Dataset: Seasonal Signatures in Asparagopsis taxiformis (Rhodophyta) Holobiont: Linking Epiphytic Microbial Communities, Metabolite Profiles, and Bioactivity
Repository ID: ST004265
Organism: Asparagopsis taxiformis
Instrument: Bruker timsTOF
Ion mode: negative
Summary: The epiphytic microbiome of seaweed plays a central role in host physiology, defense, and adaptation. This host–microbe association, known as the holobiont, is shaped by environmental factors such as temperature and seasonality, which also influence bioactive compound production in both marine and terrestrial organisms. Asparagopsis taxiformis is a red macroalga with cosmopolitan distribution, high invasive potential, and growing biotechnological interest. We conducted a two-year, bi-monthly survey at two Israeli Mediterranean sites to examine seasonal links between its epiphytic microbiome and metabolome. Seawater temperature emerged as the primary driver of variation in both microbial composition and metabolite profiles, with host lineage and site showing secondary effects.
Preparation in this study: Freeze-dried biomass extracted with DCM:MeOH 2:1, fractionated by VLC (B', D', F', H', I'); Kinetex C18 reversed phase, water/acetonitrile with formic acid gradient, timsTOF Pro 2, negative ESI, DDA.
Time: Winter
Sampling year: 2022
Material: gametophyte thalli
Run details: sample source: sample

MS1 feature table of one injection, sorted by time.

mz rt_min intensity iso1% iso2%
496.730 5.53 1.5e3 - -
430.725 5.55 5.9e3 - -
332.760 5.55 2.6e3 - -
408.672 5.55 2.1e3 - -
590.599 5.58 4.7e3 - -
584.612 5.58 3.8e3 - -
560.600 5.58 3.8e3 - -
460.790 5.58 2.7e3 - -
458.791 5.58 2.1e3 - -
476.722 5.58 1.6e3 - -
719.491 5.58 1.6e3 - -
568.692 5.58 1.2e3 - -
440.680 5.60 4.8e3 - -
444.677 5.60 4.7e3 - -
671.504 5.60 4.4e3 - -
566.596 5.60 3.8e3 - -
673.502 5.60 3.0e3 - -
669.506 5.60 2.9e3 - -
592.595 5.60 2.6e3 - -
282.844 5.60 2.5e3 - -
291.831 5.60 2.4e3 - -
347.125 5.60 1.6e3 - -
496.652 5.62 5.2e3 31 -
688.496 5.62 4.0e3 - -
690.495 5.62 3.9e3 - -
502.648 5.62 2.3e3 - -
518.655 5.62 2.2e3 - -
608.570 5.62 1.9e3 - -
686.500 5.62 1.9e3 - -
692.495 5.62 1.7e3 - -
594.592 5.62 1.6e3 - -
478.720 5.62 1.6e3 - -
494.733 5.62 1.6e3 - -
606.575 5.62 1.6e3 - -
357.994 5.64 5.8e3 - -
418.678 5.64 4.2e3 - -
404.745 5.64 3.2e3 - -
398.751 5.64 3.1e3 - -
692.645 5.66 4.1e3 - -
690.647 5.66 4.0e3 - -
